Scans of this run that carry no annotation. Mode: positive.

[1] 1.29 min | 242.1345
msms = [(70.030, 145), (84.013, 868), (86.066, 820), (91.025, 208), (120.054, 156), (129.040, 181), (130.976, 156), (141.078, 181), (197.053, 164), (197.109, 1000)]

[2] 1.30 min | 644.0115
msms = [(127.060, 111), (129.077, 105), (244.119, 120), (286.125, 78), (329.184, 78), (566.279, 112), (583.321, 474), (584.323, 163), (642.322, 81), (644.009, 1000)]

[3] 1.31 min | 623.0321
msms = [(331.943, 113), (393.963, 210), (413.971, 140), (415.967, 146), (455.983, 189), (475.989, 192), (477.986, 347), (540.003, 1000), (558.014, 335), (623.031, 907)]

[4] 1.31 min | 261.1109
msms = [(70.031, 245), (91.024, 277), (107.021, 1000), (113.044, 219), (120.055, 374), (130.039, 212), (136.051, 707), (154.051, 351), (155.059, 225), (175.067, 229)]

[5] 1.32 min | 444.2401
msms = [(70.032, 138), (86.065, 89), (130.025, 139), (147.053, 512), (169.113, 106), (173.108, 241), (227.086, 114), (230.097, 75), (244.114, 1000), (245.116, 120)]

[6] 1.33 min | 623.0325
msms = [(331.945, 112), (393.963, 223), (413.970, 131), (415.966, 123), (455.982, 165), (475.989, 212), (477.985, 372), (540.004, 1000), (558.015, 310), (623.032, 954)]

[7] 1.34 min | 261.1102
msms = [(70.032, 196), (91.024, 226), (107.021, 1000), (113.043, 197), (120.054, 169), (130.977, 129), (136.051, 777), (154.051, 468), (155.059, 238), (261.110, 157)]

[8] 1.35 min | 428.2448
msms = [(70.032, 102), (86.065, 93), (129.077, 62), (130.025, 173), (147.053, 472), (157.111, 155), (227.086, 100), (244.114, 1000), (245.118, 126), (261.108, 48)]

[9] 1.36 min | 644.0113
msms = [(136.049, 80), (183.103, 63), (227.095, 64), (244.123, 79), (272.124, 89), (555.297, 60), (583.321, 333), (584.322, 141), (642.328, 121), (644.012, 1000)]

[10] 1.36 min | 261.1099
msms = [(70.032, 213), (91.024, 139), (107.021, 1000), (113.043, 128), (120.054, 163), (136.051, 752), (154.051, 428), (155.059, 301), (188.088, 106), (261.111, 161)]

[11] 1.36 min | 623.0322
msms = [(331.945, 126), (393.963, 237), (413.970, 144), (415.967, 142), (455.983, 189), (475.990, 219), (477.986, 373), (540.004, 1000), (558.016, 354), (623.032, 961)]

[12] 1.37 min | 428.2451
msms = [(70.031, 161), (86.064, 79), (129.076, 98), (130.025, 151), (147.053, 664), (148.055, 81), (157.111, 170), (227.086, 112), (244.115, 1000), (245.117, 136)]

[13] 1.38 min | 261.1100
msms = [(70.032, 239), (91.024, 177), (107.021, 1000), (113.044, 160), (119.023, 110), (120.055, 120), (136.051, 793), (154.051, 442), (155.059, 301), (261.111, 128)]

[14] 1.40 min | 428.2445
msms = [(70.032, 93), (86.066, 99), (129.077, 95), (130.025, 152), (147.054, 479), (157.111, 141), (227.089, 109), (244.114, 1000), (245.118, 94), (261.110, 67)]

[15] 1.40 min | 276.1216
msms = [(84.013, 111), (85.008, 26), (103.026, 47), (120.055, 1000), (121.058, 71), (130.040, 32), (186.071, 122), (203.098, 26), (231.097, 177), (259.092, 44)]

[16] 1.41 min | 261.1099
msms = [(70.032, 220), (91.024, 144), (107.021, 1000), (113.044, 171), (119.023, 136), (120.055, 170), (136.051, 789), (154.051, 402), (155.058, 268), (261.111, 125)]

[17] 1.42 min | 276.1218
msms = [(84.013, 152), (91.024, 22), (103.025, 37), (120.055, 1000), (121.058, 56), (130.037, 24), (132.020, 22), (186.072, 112), (231.098, 218), (259.093, 34)]

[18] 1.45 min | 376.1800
msms = [(70.031, 240), (116.044, 285), (129.077, 70), (130.976, 72), (136.051, 570), (233.112, 1000), (234.115, 140), (261.110, 153), (279.120, 203), (283.093, 138)]

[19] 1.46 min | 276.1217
msms = [(84.013, 120), (103.026, 47), (115.022, 31), (119.045, 29), (120.054, 1000), (121.056, 54), (130.040, 50), (158.077, 31), (186.072, 123), (231.096, 127)]

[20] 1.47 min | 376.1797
msms = [(70.032, 205), (116.044, 228), (129.076, 79), (136.051, 484), (137.053, 60), (233.113, 1000), (234.114, 122), (261.109, 217), (279.122, 156), (283.092, 158)]

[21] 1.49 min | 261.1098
msms = [(70.032, 117), (91.024, 131), (98.031, 149), (107.021, 1000), (113.044, 154), (119.023, 162), (136.051, 944), (154.051, 423), (155.059, 250), (261.109, 131)]

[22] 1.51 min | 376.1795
msms = [(70.031, 168), (116.044, 278), (129.077, 88), (136.051, 469), (233.113, 1000), (234.116, 153), (235.128, 69), (261.110, 222), (279.121, 185), (283.093, 165)]

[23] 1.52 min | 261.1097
msms = [(70.032, 147), (91.024, 118), (98.031, 186), (107.021, 1000), (113.043, 165), (119.023, 151), (136.051, 845), (154.051, 470), (155.058, 233), (261.109, 103)]

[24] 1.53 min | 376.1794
msms = [(70.031, 187), (116.044, 308), (129.078, 55), (136.051, 484), (137.057, 54), (233.113, 1000), (234.115, 143), (261.111, 141), (279.120, 193), (283.093, 177)]

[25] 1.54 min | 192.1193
msms = [(77.007, 41), (79.022, 103), (103.025, 236), (105.042, 1000), (106.045, 44), (107.021, 77), (116.022, 44), (135.021, 42), (162.032, 113), (192.117, 38)]

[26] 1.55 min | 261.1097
msms = [(70.031, 130), (91.024, 102), (98.031, 168), (107.021, 1000), (113.044, 163), (119.023, 164), (136.051, 879), (154.051, 486), (155.059, 270), (261.109, 99)]

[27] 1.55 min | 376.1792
msms = [(70.032, 160), (116.044, 243), (129.076, 75), (136.051, 484), (233.113, 1000), (234.115, 116), (235.128, 110), (261.108, 173), (279.121, 162), (283.093, 187)]

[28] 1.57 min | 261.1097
msms = [(70.032, 135), (98.030, 182), (107.021, 1000), (113.044, 151), (119.023, 176), (136.051, 854), (154.051, 444), (155.059, 278), (188.087, 103), (261.110, 109)]

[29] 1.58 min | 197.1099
msms = [(70.032, 343), (72.047, 144), (98.030, 130), (100.046, 108), (124.087, 428), (141.115, 121), (153.043, 184), (154.051, 1000), (169.112, 203), (197.110, 432)]

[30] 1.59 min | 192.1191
msms = [(79.022, 108), (91.025, 63), (95.019, 33), (103.027, 102), (105.042, 1000), (106.046, 46), (107.021, 58), (122.058, 51), (135.020, 30), (162.035, 89)]

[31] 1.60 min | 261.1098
msms = [(70.031, 132), (91.024, 112), (98.031, 136), (107.021, 1000), (113.044, 162), (119.023, 153), (136.051, 866), (154.051, 368), (155.059, 292), (261.110, 115)]

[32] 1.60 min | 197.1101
msms = [(70.032, 415), (72.048, 106), (98.031, 234), (100.047, 145), (124.086, 447), (141.115, 161), (153.044, 100), (154.051, 1000), (169.113, 354), (197.110, 396)]

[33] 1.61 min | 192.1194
msms = [(72.903, 49), (79.021, 123), (91.024, 74), (103.025, 242), (105.042, 1000), (106.045, 74), (107.021, 89), (116.023, 53), (162.033, 133), (164.962, 49)]

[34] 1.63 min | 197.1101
msms = [(70.032, 448), (72.048, 164), (98.031, 203), (100.047, 117), (124.086, 419), (141.114, 160), (153.043, 194), (154.051, 1000), (169.112, 325), (197.109, 365)]

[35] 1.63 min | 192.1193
msms = [(78.009, 25), (79.022, 135), (91.024, 43), (103.026, 189), (104.029, 29), (105.042, 1000), (106.045, 29), (107.020, 60), (144.021, 39), (162.035, 81)]

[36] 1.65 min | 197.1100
msms = [(70.032, 430), (72.048, 111), (98.031, 233), (100.046, 126), (124.086, 401), (141.115, 152), (153.043, 188), (154.051, 1000), (169.112, 301), (197.110, 399)]

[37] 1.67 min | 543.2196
msms = [(219.093, 27), (226.102, 25), (230.098, 24), (244.113, 25), (283.093, 1000), (284.097, 161), (285.098, 24), (317.069, 53), (335.083, 104), (363.078, 44)]

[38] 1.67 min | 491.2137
msms = [(70.032, 88), (120.056, 115), (171.056, 247), (182.025, 537), (183.031, 106), (229.138, 1000), (230.142, 96), (246.028, 82), (263.054, 88), (341.172, 101)]

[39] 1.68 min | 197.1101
msms = [(70.032, 404), (72.048, 133), (98.031, 258), (100.047, 121), (124.086, 525), (141.115, 171), (153.043, 165), (154.051, 1000), (169.112, 298), (197.110, 428)]

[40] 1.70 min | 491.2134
msms = [(70.031, 121), (120.053, 77), (171.055, 168), (182.025, 680), (183.129, 80), (229.139, 1000), (230.143, 122), (244.116, 105), (246.028, 77), (283.094, 119)]

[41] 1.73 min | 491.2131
msms = [(70.032, 118), (100.995, 123), (171.056, 282), (182.025, 695), (229.138, 1000), (230.141, 126), (244.113, 112), (246.027, 147), (263.056, 97), (283.094, 114)]

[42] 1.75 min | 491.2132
msms = [(70.031, 192), (171.055, 253), (182.025, 856), (183.029, 87), (229.138, 1000), (230.141, 178), (244.114, 138), (246.029, 137), (263.055, 144), (283.093, 102)]

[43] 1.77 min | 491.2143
msms = [(70.032, 144), (129.075, 121), (171.055, 290), (182.025, 848), (183.028, 118), (199.054, 118), (229.138, 1000), (230.143, 162), (244.113, 153), (263.058, 126)]

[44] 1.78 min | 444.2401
msms = [(70.032, 201), (130.026, 236), (147.054, 392), (173.108, 240), (197.109, 107), (227.084, 185), (244.114, 1000), (245.115, 158), (261.108, 112), (263.094, 196)]

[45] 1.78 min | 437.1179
msms = [(129.076, 115), (130.975, 145), (148.991, 136), (261.107, 127), (299.061, 201), (317.070, 429), (335.082, 1000), (336.082, 130), (345.068, 168), (363.077, 245)]

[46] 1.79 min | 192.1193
msms = [(77.006, 40), (79.022, 141), (91.024, 40), (95.020, 42), (103.026, 198), (105.042, 1000), (106.046, 53), (107.021, 36), (122.058, 29)]

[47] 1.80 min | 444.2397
msms = [(70.031, 172), (129.077, 103), (130.025, 190), (147.053, 638), (166.034, 112), (173.108, 239), (227.087, 169), (244.114, 1000), (245.115, 217), (263.092, 133)]

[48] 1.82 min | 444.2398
msms = [(70.030, 178), (129.076, 171), (130.025, 164), (147.054, 589), (166.034, 118), (173.108, 322), (227.088, 190), (244.113, 1000), (245.117, 136), (263.091, 150)]

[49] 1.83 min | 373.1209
msms = [(70.032, 133), (129.077, 323), (130.977, 1000), (148.990, 764), (167.003, 268), (176.986, 630), (194.998, 269), (280.081, 193), (283.091, 152), (335.084, 230)]

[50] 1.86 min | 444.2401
msms = [(70.031, 158), (84.050, 102), (129.077, 102), (130.025, 254), (147.053, 529), (173.108, 288), (197.110, 107), (227.088, 134), (244.114, 1000), (245.115, 260)]

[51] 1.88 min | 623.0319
msms = [(331.944, 119), (393.965, 223), (413.971, 147), (415.968, 134), (455.982, 181), (475.991, 221), (477.985, 374), (540.004, 1000), (558.015, 312), (623.031, 939)]

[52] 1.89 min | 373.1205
msms = [(84.050, 126), (86.065, 125), (129.077, 309), (130.977, 1000), (136.052, 160), (148.989, 635), (167.001, 311), (176.986, 483), (194.998, 171), (197.108, 136)]

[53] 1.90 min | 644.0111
msms = [(155.059, 73), (171.059, 75), (201.075, 90), (285.143, 83), (286.131, 117), (330.065, 73), (333.046, 73), (622.023, 80), (642.353, 77), (644.010, 1000)]

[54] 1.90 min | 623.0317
msms = [(331.944, 102), (393.963, 208), (413.972, 131), (415.967, 114), (455.983, 175), (475.989, 219), (477.986, 342), (540.004, 939), (558.015, 294), (623.032, 1000)]

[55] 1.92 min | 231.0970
msms = [(124.995, 108), (130.040, 247), (134.998, 129), (143.049, 600), (144.057, 138), (156.059, 123), (157.066, 132), (158.074, 1000), (159.078, 119), (168.060, 379)]

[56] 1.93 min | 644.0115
msms = [(115.060, 89), (129.076, 115), (187.087, 72), (261.110, 152), (285.144, 73), (286.128, 154), (383.129, 79), (641.329, 77), (642.324, 105), (644.009, 1000)]

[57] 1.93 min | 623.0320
msms = [(331.944, 106), (393.964, 207), (413.970, 132), (415.967, 112), (455.983, 179), (475.989, 219), (477.985, 375), (540.004, 1000), (558.015, 308), (623.031, 903)]

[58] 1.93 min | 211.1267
msms = [(70.032, 503), (92.990, 198), (98.031, 437), (114.064, 333), (122.997, 188), (138.103, 612), (154.051, 1000), (155.132, 190), (183.130, 341), (211.126, 831)]

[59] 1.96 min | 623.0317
msms = [(331.945, 109), (393.964, 218), (413.970, 123), (415.967, 117), (455.983, 175), (475.990, 202), (477.986, 374), (540.004, 1000), (558.017, 297), (623.032, 944)]

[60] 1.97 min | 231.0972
msms = [(124.993, 154), (125.044, 178), (130.040, 218), (134.998, 152), (143.049, 435), (144.053, 84), (146.037, 152), (157.066, 126), (158.075, 1000), (168.060, 290)]

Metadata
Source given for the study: Skin microbe isolates
Acquired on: impact HD
Medium: TSB
Setting: human skin isolate
Material: culture extract of skin isolate
Extract: SPE HLB, 100% MeOH elution
Study: Human Skin Microbiome Isolates
Tags: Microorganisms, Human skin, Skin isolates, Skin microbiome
